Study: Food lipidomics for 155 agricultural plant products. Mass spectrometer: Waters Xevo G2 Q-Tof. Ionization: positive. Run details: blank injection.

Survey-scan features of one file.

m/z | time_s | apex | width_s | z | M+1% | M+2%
177.054 | 26 | 3.5e2 | 3 | - | - | -
197.155 | 26 | 2.7e2 | 2 | - | - | -
158.149 | 27 | 2.6e2 | 1 | - | - | -
215.028 | 27 | 2.1e2 | 2 | - | - | -
193.158 | 27 | 2.0e2 | 1 | - | - | -
199.169 | 27 | 2.8e2 | 1 | - | - | -
169.136 | 28 | 2.2e2 | 1 | - | - | -
226.181 | 28 | 4.2e2 | 2 | - | - | -
177.057 | 28 | 3.6e2 | 2 | - | - | -
205.136 | 28 | 2.4e2 | 2 | - | - | -
219.177 | 28 | 2.3e2 | 1 | - | - | -
149.019 | 28 | 2.9e2 | 3 | - | - | -
155.978 | 29 | 3.5e2 | 3 | - | - | -
155.970 | 29 | 3.7e2 | 3 | - | - | -
251.187 | 30 | 3.1e2 | 3 | - | - | -
183.102 | 30 | 2.0e2 | 2 | - | - | -
153.068 | 30 | 3.0e2 | 2 | - | - | -
169.132 | 31 | 2.0e2 | 4 | - | - | -
155.974 | 31 | 6.3e2 | 5 | - | - | -
197.038 | 31 | 3.5e2 | 2 | - | - | -
149.023 | 31 | 4.7e2 | 6 | - | - | -
207.176 | 31 | 2.0e2 | 2 | - | - | -
173.163 | 32 | 5.8e2 | 2 | - | - | -
129.106 | 32 | 5.2e2 | 2 | - | - | -
129.100 | 32 | 3.6e2 | 2 | - | - | -
242.217 | 32 | 3.1e2 | 2 | - | - | -
117.091 | 33 | 2.4e2 | 3 | - | - | -
207.162 | 33 | 4.0e2 | 2 | - | - | -
171.153 | 34 | 6.5e2 | 3 | - | - | -
172.957 | 34 | 2.2e2 | 3 | - | - | -
146.982 | 34 | 3.7e2 | 11 | - | - | -
173.155 | 35 | 6.0e2 | 1 | - | - | -
146.976 | 35 | 3.1e2 | 2 | - | - | -
391.283 | 35 | 2.4e2 | 5 | - | - | -
141.959 | 35 | 2.2e2 | 3 | - | - | -
182.985 | 35 | 6.1e2 | 9 | - | - | -
217.109 | 36 | 2.4e2 | 2 | - | - | -
225.197 | 36 | 2.2e2 | 2 | - | - | -
175.100 | 37 | 4.9e2 | 2 | - | - | -
103.958 | 37 | 2.3e2 | 3 | - | - | -
216.028 | 37 | 2.0e2 | 2 | - | - | -
225.193 | 38 | 2.8e2 | 2 | - | - | -
149.027 | 38 | 3.0e2 | 2 | - | - | -
199.176 | 39 | 2.7e2 | 4 | - | - | -
198.001 | 39 | 2.4e2 | 3 | - | - | -
207.173 | 39 | 5.0e2 | 2 | - | - | -
219.177 | 39 | 2.8e2 | 3 | - | - | -
295.194 | 39 | 2.0e2 | 2 | - | - | -
146.978 | 40 | 3.0e2 | 3 | - | - | -
153.128 | 40 | 2.3e2 | 2 | - | - | -
279.152 | 40 | 2.1e2 | 3 | - | - | -
391.278 | 40 | 2.5e2 | 3 | - | - | -
301.213 | 41 | 2.1e2 | 3 | - | - | -
207.160 | 41 | 2.0e2 | 3 | - | - | -
141.954 | 41 | 3.3e2 | 2 | - | - | -
288.293 | 41 | 5.2e2 | 3 | - | - | -
288.284 | 41 | 4.0e2 | 3 | - | - | -
234.054 | 42 | 2.0e2 | 2 | - | - | -
209.192 | 42 | 2.0e2 | 2 | - | - | -
207.163 | 42 | 4.2e2 | 2 | - | - | -
225.196 | 42 | 3.3e2 | 2 | - | - | -
158.154 | 43 | 2.2e2 | 2 | - | - | -
216.035 | 43 | 3.8e2 | 2 | - | - | -
187.125 | 44 | 3.0e2 | 1 | - | - | -
171.130 | 44 | 2.7e2 | 1 | - | - | -
129.103 | 44 | 2.3e2 | 3 | - | - | -
198.001 | 44 | 2.9e2 | 3 | - | - | -
199.170 | 44 | 2.5e2 | 2 | - | - | -
279.091 | 44 | 2.0e2 | 4 | - | - | -
128.104 | 44 | 4.1e2 | 3 | - | - | -
213.177 | 45 | 2.7e2 | 2 | - | - | -
288.290 | 45 | 4.6e2 | 3 | - | - | -
169.135 | 46 | 2.8e2 | 3 | - | - | -
182.979 | 46 | 2.8e2 | 2 | - | - | -
217.106 | 46 | 2.2e2 | 2 | - | - | -
169.132 | 46 | 3.3e2 | 1 | - | - | -
215.026 | 46 | 2.8e2 | 3 | - | - | -
149.934 | 46 | 5.4e2 | 2 | - | - | -
183.143 | 46 | 2.0e2 | 2 | - | - | -
183.147 | 47 | 2.3e2 | 2 | - | - | -
216.033 | 48 | 3.6e2 | 2 | - | - | -
149.025 | 48 | 3.3e2 | 3 | - | - | -
251.187 | 49 | 4.3e2 | 2 | - | - | -
182.992 | 49 | 2.4e2 | 2 | - | - | -
146.984 | 49 | 2.9e2 | 1 | - | - | -
141.954 | 50 | 2.1e2 | 1 | - | - | -
135.113 | 50 | 3.1e2 | 2 | - | - | -
129.104 | 51 | 2.5e2 | 2 | - | - | -
195.130 | 51 | 2.0e2 | 2 | - | - | -
207.159 | 51 | 3.9e2 | 2 | - | - | -
151.124 | 51 | 2.3e2 | 1 | - | - | -
279.097 | 52 | 2.7e2 | 1 | - | - | -
391.282 | 52 | 2.3e2 | 4 | - | - | -
153.126 | 52 | 3.2e2 | 4 | - | - | -
191.179 | 52 | 2.5e2 | 3 | - | - | -
244.263 | 53 | 6.3e2 | 5 | - | - | -
149.022 | 53 | 3.9e2 | 2 | - | - | -
227.199 | 53 | 2.8e2 | 2 | - | - | -
128.108 | 53 | 2.1e2 | 3 | - | - | -
146.984 | 53 | 2.4e2 | 2 | - | - | -
228.195 | 53 | 2.2e2 | 2 | - | - | -
251.199 | 53 | 2.0e2 | 2 | - | - | -
196.994 | 54 | 6.1e2 | 2 | - | - | -
128.103 | 54 | 3.5e2 | 2 | - | - | -
205.086 | 54 | 2.5e2 | 2 | - | - | -
128.112 | 54 | 2.0e2 | 3 | - | - | -
288.292 | 54 | 4.8e2 | 5 | - | - | -
301.211 | 54 | 2.2e2 | 4 | - | - | -
144.986 | 54 | 3.6e2 | 1 | - | - | -
301.216 | 54 | 2.5e2 | 2 | - | - | -
241.212 | 55 | 2.0e2 | 2 | - | - | -
283.182 | 55 | 2.5e2 | 3 | - | - | -
219.173 | 55 | 3.4e2 | 1 | - | - | -
170.126 | 55 | 6.0e2 | 1 | - | - | -
215.023 | 55 | 2.7e2 | 2 | - | - | -
153.126 | 56 | 3.5e2 | 2 | - | - | -
171.142 | 56 | 5.9e2 | 2 | - | - | -
144.982 | 56 | 6.4e2 | 4 | - | - | -
129.105 | 56 | 2.2e2 | 3 | - | - | -
146.982 | 57 | 2.2e2 | 2 | - | - | -
170.133 | 57 | 4.7e2 | 2 | - | - | -
163.137 | 57 | 4.0e2 | 2 | - | - | -
182.988 | 57 | 6.7e2 | 2 | - | - | -
149.026 | 57 | 3.4e2 | 2 | - | - | -
128.107 | 58 | 2.3e2 | 2 | - | - | -
244.266 | 58 | 2.2e2 | 2 | - | - | -
182.985 | 58 | 5.6e2 | 2 | - | - | -
155.972 | 59 | 4.1e2 | 2 | - | - | -
213.184 | 59 | 2.1e2 | 2 | - | - | -
170.130 | 60 | 5.7e2 | 5 | - | - | -
301.218 | 60 | 2.7e2 | 1 | - | - | -
304.287 | 60 | 2.7e2 | 3 | - | - | -
207.163 | 60 | 2.2e2 | 3 | - | - | -
199.174 | 60 | 4.4e2 | 4 | - | - | -
215.026 | 60 | 4.3e2 | 2 | - | - | -
149.026 | 60 | 3.3e2 | 2 | - | - | -
171.130 | 61 | 5.0e2 | 2 | - | - | -
169.135 | 61 | 2.6e2 | 2 | - | - | -
391.279 | 62 | 2.9e2 | 3 | - | - | -
155.975 | 62 | 6.1e2 | 2 | - | - | -
146.979 | 62 | 2.5e2 | 2 | - | - | -
169.125 | 62 | 2.6e2 | 2 | - | - | -
177.054 | 62 | 2.0e2 | 2 | - | - | -
221.118 | 63 | 2.7e2 | 3 | - | - | -
301.208 | 63 | 2.6e2 | 2 | - | - | -
227.200 | 64 | 2.5e2 | 4 | - | - | -
149.022 | 64 | 2.3e2 | 2 | - | - | -
128.109 | 64 | 4.2e2 | 2 | - | - | -
170.129 | 64 | 6.6e2 | 7 | - | - | -
234.054 | 64 | 2.8e2 | 1 | - | - | -
182.983 | 64 | 6.4e2 | 7 | - | - | -
207.167 | 66 | 2.2e2 | 3 | - | - | -
207.157 | 66 | 3.2e2 | 3 | - | - | -
392.281 | 67 | 2.1e2 | 2 | - | - | -
301.221 | 67 | 2.6e2 | 4 | - | - | -
194.119 | 68 | 2.6e2 | 2 | - | - | -
141.091 | 68 | 3.6e2 | 2 | - | - | -
129.105 | 68 | 3.7e2 | 2 | - | - | -
172.960 | 68 | 2.9e2 | 3 | - | - | -
199.169 | 68 | 2.5e2 | 3 | - | - | -
169.132 | 69 | 3.8e2 | 2 | - | - | -
129.101 | 69 | 2.7e2 | 5 | - | - | -
183.153 | 69 | 3.1e2 | 2 | - | - | -
199.174 | 69 | 3.9e2 | 2 | - | - | -
391.286 | 70 | 4.8e2 | 2 | - | - | -
170.123 | 71 | 3.9e2 | 3 | - | - | -
177.057 | 71 | 2.1e2 | 2 | - | - | -
316.321 | 71 | 4.0e2 | 3 | - | - | -
144.984 | 72 | 6.1e2 | 4 | - | - | -
199.171 | 72 | 4.9e2 | 2 | - | - | -
171.134 | 73 | 5.4e2 | 1 | - | - | -
172.147 | 73 | 4.3e2 | 1 | - | - | -
301.205 | 73 | 2.5e2 | 2 | - | - | -
213.187 | 73 | 2.1e2 | 3 | - | - | -
167.032 | 73 | 6.4e2 | 2 | - | - | -
170.128 | 73 | 5.5e2 | 5 | - | - | -
327.087 | 74 | 5.3e2 | 2 | - | - | -
207.156 | 74 | 2.3e2 | 3 | - | - | -
227.203 | 74 | 2.2e2 | 2 | - | - | -
280.167 | 75 | 4.4e2 | 1 | - | - | -
211.110 | 75 | 2.6e2 | 1 | - | - | -
150.026 | 75 | 2.2e2 | 2 | - | - | -
199.005 | 75 | 3.6e2 | 2 | - | - | -
391.280 | 75 | 2.7e2 | 3 | - | - | -
267.175 | 75 | 3.7e2 | 4 | - | - | -
139.119 | 75 | 3.3e2 | 3 | - | - | -
301.218 | 75 | 3.1e2 | 2 | - | - | -
167.038 | 76 | 3.3e2 | 2 | - | - | -
251.186 | 76 | 3.6e2 | 1 | - | - | -
301.141 | 76 | 2.1e2 | 2 | - | - | -
141.965 | 76 | 2.0e2 | 2 | - | - | -
206.086 | 76 | 2.0e2 | 2 | - | - | -
155.977 | 77 | 5.8e2 | 5 | - | - | -
150.030 | 77 | 3.0e2 | 4 | - | - | -
209.190 | 77 | 3.4e2 | 2 | - | - | -
144.982 | 77 | 2.9e2 | 3 | - | - | -
169.136 | 77 | 4.2e2 | 2 | - | - | -
251.130 | 77 | 3.5e2 | 3 | - | - | -
301.215 | 77 | 3.4e2 | 2 | - | - | -
255.231 | 78 | 3.6e2 | 1 | - | - | -
301.134 | 78 | 4.9e2 | 2 | - | - | -
280.166 | 79 | 3.8e2 | 3 | - | - | -
191.070 | 79 | 4.3e2 | 5 | - | - | -
251.129 | 79 | 3.9e2 | 2 | - | - | -
169.131 | 79 | 2.2e2 | 3 | - | - | -
151.119 | 79 | 3.7e2 | 2 | - | - | -
316.319 | 79 | 3.5e2 | 2 | - | - | -
171.155 | 80 | 3.7e2 | 2 | - | - | -
171.136 | 80 | 2.2e2 | 3 | - | - | -
111.090 | 80 | 5.7e2 | 2 | - | - | -
155.974 | 81 | 3.6e2 | 3 | - | - | -
234.056 | 81 | 2.9e2 | 3 | - | - | -
209.076 | 81 | 2.9e2 | 2 | - | - | -
213.190 | 82 | 3.3e2 | 2 | - | - | -
144.985 | 82 | 3.3e2 | 4 | - | - | -
197.003 | 82 | 5.9e2 | 3 | - | - | -
199.171 | 82 | 5.6e2 | 3 | - | - | -
169.131 | 82 | 3.2e2 | 1 | - | - | -
316.317 | 83 | 5.2e2 | 2 | - | - | -
301.216 | 83 | 4.8e2 | 2 | - | - | -
207.161 | 83 | 3.0e2 | 2 | - | - | -
182.982 | 83 | 6.3e2 | 2 | - | - | -
155.977 | 83 | 4.9e2 | 2 | - | - | -
316.322 | 84 | 3.6e2 | 2 | - | - | -
144.984 | 84 | 5.7e2 | 2 | - | - | -
227.195 | 84 | 4.0e2 | 2 | - | - | -
196.997 | 85 | 5.0e2 | 2 | - | - | -
149.022 | 86 | 4.2e2 | 2 | - | - | -
146.982 | 86 | 3.6e2 | 2 | - | - | -
128.104 | 86 | 2.2e2 | 3 | - | - | -
213.145 | 86 | 2.0e2 | 1 | - | - | -
182.989 | 86 | 5.6e2 | 4 | - | - | -
169.137 | 86 | 4.0e2 | 3 | - | - | -
149.024 | 86 | 3.6e2 | 2 | - | - | -
170.132 | 87 | 6.2e2 | 4 | - | - | -
219.176 | 87 | 2.3e2 | 4 | - | - | -
199.174 | 87 | 5.1e2 | 1 | - | - | -
172.957 | 87 | 4.1e2 | 1 | - | - | -
155.976 | 87 | 5.2e2 | 5 | - | - | -
301.223 | 87 | 3.4e2 | 1 | - | - | -
139.125 | 87 | 2.1e2 | 4 | - | - | -
261.245 | 87 | 3.8e2 | 1 | - | - | -
149.027 | 88 | 4.3e2 | 2 | - | - | -
155.117 | 88 | 2.0e2 | 2 | - | - | -
129.099 | 88 | 2.0e2 | 4 | - | - | -
182.985 | 89 | 4.0e2 | 2 | - | - | -
172.151 | 89 | 2.2e2 | 2 | - | - | -
199.165 | 89 | 3.5e2 | 3 | - | - | -
227.201 | 89 | 2.5e2 | 3 | - | - | -
197.008 | 90 | 6.3e2 | 2 | - | - | -
207.160 | 90 | 4.8e2 | 2 | - | - | -
217.110 | 90 | 2.6e2 | 2 | - | - | -
279.164 | 91 | 2.5e2 | 3 | - | - | -
219.174 | 91 | 2.7e2 | 2 | - | - | -
157.123 | 91 | 2.1e2 | 2 | - | - | -
301.219 | 91 | 3.9e2 | 5 | - | - | -
144.982 | 91 | 3.8e2 | 3 | - | - | -
301.207 | 91 | 3.3e2 | 2 | - | - | -
141.960 | 92 | 2.1e2 | 2 | - | - | -
195.120 | 92 | 2.3e2 | 1 | - | - | -
183.147 | 93 | 2.1e2 | 2 | - | - | -
146.982 | 94 | 2.9e2 | 3 | - | - | -
111.118 | 94 | 2.4e2 | 2 | - | - | -
169.136 | 94 | 3.4e2 | 2 | - | - | -
144.977 | 94 | 2.3e2 | 2 | - | - | -
237.179 | 94 | 4.2e2 | 2 | - | - | -
129.105 | 95 | 5.7e2 | 2 | - | - | -
198.006 | 95 | 2.6e2 | 2 | - | - | -
155.108 | 96 | 2.0e2 | 2 | - | - | -
144.979 | 96 | 3.0e2 | 2 | - | - | -
170.121 | 96 | 5.5e2 | 2 | - | - | -
391.270 | 96 | 2.3e2 | 3 | - | - | -
329.158 | 97 | 3.1e2 | 1 | - | - | -
199.169 | 97 | 5.7e2 | 5 | - | - | -
169.134 | 97 | 4.1e2 | 3 | - | - | -
155.977 | 97 | 3.8e2 | 3 | - | - | -
251.186 | 97 | 2.1e2 | 3 | - | - | -
209.193 | 98 | 2.6e2 | 3 | - | - | -
155.973 | 98 | 4.6e2 | 6 | - | - | -
269.244 | 98 | 2.7e2 | 2 | - | - | -
207.163 | 98 | 2.1e2 | 3 | - | - | -
182.984 | 99 | 5.6e2 | 2 | - | - | -
144.982 | 99 | 3.4e2 | 2 | - | - | -
139.120 | 99 | 2.4e2 | 2 | - | - | -
403.232 | 99 | 6.0e2 | 3 | - | - | -
279.096 | 99 | 2.6e2 | 3 | - | - | -
185.117 | 99 | 2.3e2 | 2 | - | - | -
169.138 | 99 | 4.8e2 | 2 | - | - | -
287.223 | 99 | 2.6e2 | 5 | - | - | -
199.164 | 100 | 2.9e2 | 2 | - | - | -
255.235 | 100 | 2.4e2 | 2 | - | - | -
170.125 | 101 | 4.8e2 | 2 | - | - | -
129.099 | 101 | 3.2e2 | 3 | - | - | -
183.147 | 101 | 2.2e2 | 3 | - | - | -
251.189 | 101 | 5.2e2 | 2 | - | - | -
279.157 | 101 | 2.7e2 | 1 | - | - | -
219.182 | 101 | 2.5e2 | 2 | - | - | -
182.990 | 101 | 4.5e2 | 3 | - | - | -
391.286 | 101 | 2.6e2 | 2 | - | - | -
155.970 | 102 | 2.4e2 | 2 | - | - | -
111.118 | 102 | 2.2e2 | 2 | - | - | -
182.985 | 102 | 3.3e2 | 5 | - | - | -
153.131 | 102 | 2.2e2 | 2 | - | - | -
391.279 | 102 | 4.7e2 | 2 | - | - | -
111.116 | 102 | 4.0e2 | 2 | - | - | -
301.214 | 103 | 3.6e2 | 2 | - | - | -
272.252 | 103 | 2.8e2 | 2 | - | - | -
239.145 | 103 | 2.1e2 | 1 | - | - | -
170.134 | 103 | 3.1e2 | 3 | - | - | -
538.345 | 104 | 4.5e2 | 4 | - | - | -
195.119 | 104 | 2.5e2 | 3 | - | - | -
128.101 | 104 | 3.1e2 | 2 | - | - | -
241.219 | 104 | 2.6e2 | 3 | - | - | -
155.113 | 104 | 2.5e2 | 2 | - | - | -
340.387 | 104 | 3.5e2 | 2 | - | - | -
279.162 | 104 | 2.4e2 | 2 | - | - | -
155.972 | 105 | 2.8e2 | 3 | - | - | -
391.277 | 106 | 4.2e2 | 2 | - | - | -
285.234 | 106 | 2.6e2 | 3 | - | - | -
129.102 | 106 | 2.0e2 | 4 | - | - | -
144.979 | 106 | 5.3e2 | 5 | - | - | -
261.243 | 106 | 3.8e2 | 2 | - | - | -
251.183 | 106 | 2.7e2 | 2 | - | - | -
207.160 | 106 | 5.4e2 | 2 | - | - | -
183.153 | 106 | 2.2e2 | 4 | - | - | -
199.173 | 107 | 5.3e2 | 3 | - | - | -
621.422 | 107 | 2.0e2 | 5 | - | - | -
228.231 | 107 | 2.0e2 | 5 | - | - | -
301.221 | 108 | 5.8e2 | 3 | - | - | -
531.331 | 108 | 2.1e2 | 3 | - | - | -
207.153 | 108 | 4.1e2 | 4 | - | - | -
519.350 | 108 | 3.8e2 | 5 | - | - | -
560.345 | 108 | 3.1e2 | 5 | 1 | 42 | -
574.368 | 109 | 6.1e2 | 4 | - | - | -
533.349 | 109 | 5.5e2 | 4 | - | - | -
155.976 | 109 | 3.4e2 | 10 | - | - | -
634.436 | 109 | 2.9e2 | 4 | - | - | -
620.390 | 110 | 2.7e2 | 2 | - | - | -
213.148 | 110 | 2.5e2 | 3 | - | - | -
199.166 | 110 | 6.1e2 | 4 | - | - | -
197.001 | 110 | 6.3e2 | 6 | - | - | -
182.982 | 110 | 3.9e2 | 3 | - | - | -
407.340 | 110 | 2.0e2 | 3 | - | - | -
279.152 | 111 | 2.3e2 | 5 | - | - | -
468.404 | 111 | 3.9e2 | 2 | - | - | -
300.283 | 112 | 2.8e2 | 2 | - | - | -
139.123 | 112 | 2.8e2 | 1 | - | - | -
217.104 | 112 | 4.5e2 | 2 | - | - | -
219.171 | 112 | 3.6e2 | 1 | - | - | -
144.977 | 112 | 2.4e2 | 3 | - | - | -
207.157 | 113 | 4.3e2 | 1 | - | - | -
281.249 | 113 | 2.4e2 | 2 | - | - | -
279.167 | 113 | 2.3e2 | 3 | - | - | -
301.208 | 113 | 6.1e2 | 1 | - | - | -
169.133 | 113 | 3.8e2 | 3 | - | - | -
111.119 | 113 | 2.4e2 | 2 | - | - | -
198.161 | 113 | 2.0e2 | 3 | - | - | -
391.275 | 114 | 4.5e2 | 2 | - | - | -
283.259 | 114 | 2.6e2 | 2 | - | - | -
170.128 | 115 | 6.4e2 | 2 | - | - | -
289.276 | 115 | 3.7e2 | 2 | - | - | -
144.984 | 115 | 3.4e2 | 1 | - | - | -
363.304 | 115 | 4.5e2 | 3 | - | - | -
504.338 | 115 | 3.1e2 | 2 | - | - | -
128.106 | 115 | 2.9e2 | 2 | - | - | -
290.282 | 115 | 2.0e2 | 2 | - | - | -
289.272 | 115 | 4.8e2 | 2 | - | - | -
279.158 | 115 | 2.6e2 | 2 | - | - | -
269.248 | 115 | 2.2e2 | 3 | - | - | -
301.221 | 115 | 3.6e2 | 5 | - | - | -
179.072 | 115 | 3.6e2 | 2 | - | - | -
129.106 | 115 | 2.2e2 | 4 | - | - | -
169.130 | 116 | 3.0e2 | 1 | - | - | -
285.233 | 116 | 2.6e2 | 1 | - | - | -
407.273 | 116 | 2.3e2 | 2 | - | - | -
197.005 | 117 | 3.7e2 | 1 | - | - | -
169.137 | 117 | 2.9e2 | 2 | - | - | -
146.981 | 118 | 2.1e2 | 2 | - | - | -
215.027 | 118 | 2.2e2 | 1 | - | - | -
275.264 | 119 | 6.4e2 | 1 | - | - | -
182.983 | 119 | 3.5e2 | 2 | - | - | -
217.108 | 119 | 2.0e2 | 4 | - | - | -
227.200 | 120 | 2.3e2 | 5 | - | - | -
197.001 | 120 | 6.1e2 | 3 | - | - | -
169.132 | 120 | 2.9e2 | 2 | - | - | -
172.955 | 120 | 2.8e2 | 2 | - | - | -
289.271 | 121 | 2.8e2 | 3 | - | - | -
149.022 | 121 | 3.9e2 | 6 | - | - | -
279.092 | 121 | 2.4e2 | 2 | - | - | -
285.216 | 121 | 2.2e2 | 4 | - | - | -
142.122 | 121 | 4.4e2 | 2 | - | - | -
207.154 | 121 | 2.0e2 | 2 | - | - | -
199.173 | 121 | 3.8e2 | 5 | - | - | -
199.162 | 121 | 3.0e2 | 2 | - | - | -
301.216 | 121 | 2.9e2 | 3 | - | - | -
169.136 | 122 | 2.5e2 | 3 | - | - | -
183.146 | 122 | 2.2e2 | 2 | - | - | -
283.268 | 122 | 2.2e2 | 3 | - | - | -
188.202 | 122 | 2.8e2 | 2 | - | - | -
391.288 | 122 | 3.0e2 | 2 | - | - | -
